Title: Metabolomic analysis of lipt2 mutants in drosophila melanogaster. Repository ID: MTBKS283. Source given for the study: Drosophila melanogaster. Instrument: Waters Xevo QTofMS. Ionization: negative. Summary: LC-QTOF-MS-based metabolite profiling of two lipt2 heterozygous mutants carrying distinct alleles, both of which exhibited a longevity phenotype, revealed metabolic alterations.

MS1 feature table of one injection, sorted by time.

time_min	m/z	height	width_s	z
0.12	168.833	4.1e0	4	-
0.17	89.024	6.1e0	5	-
0.21	142.976	1.2e1	4	-
0.23	238.995	3.0e0	6	-
0.24	70.948	2.0e0	7	-
0.28	182.959	4.1e0	5	-
0.28	125.049	2.0e0	3	-
0.36	256.967	1.2e1	4	-
0.36	144.976	1.0e1	6	-
0.36	324.953	6.4e0	4	-
0.37	128.959	1.4e1	4	-
0.37	583.005	1.0e1	4	-
0.38	60.017	1.4e1	4	-
0.38	109.042	1.4e1	4	-
0.39	106.044	1.3e1	4	-
0.42	288.064	1.0e1	3	-
0.44	469.118	1.5e1	4	-
0.44	416.147	1.0e1	6	-
0.45	489.195	1.0e1	5	-
0.46	359.122	8.1e0	3	-
0.47	165.043	8.1e0	8	-
0.47	683.236	7.8e0	4	-
0.47	754.236	7.1e0	4	-
0.47	499.087	4.6e0	6	-
0.49	129.021	1.4e1	6	-
0.49	790.229	9.1e0	4	-
0.49	115.000	4.1e0	4	-
0.50	191.022	1.5e1	3	-
0.51	60.019	7.2e0	13	-
0.52	448.097	7.1e0	8	-
0.57	118.923	4.1e0	3	-
0.60	150.054	8.1e0	5	-
0.61	112.985	1.1e1	3	-
0.63	243.085	5.1e0	6	-
0.64	157.997	4.1e0	4	-
0.66	60.014	7.1e0	10	-
0.70	246.033	4.1e0	6	-
0.71	88.042	6.3e0	4	-
0.71	73.030	3.0e0	5	-
0.72	142.973	1.1e1	6	-
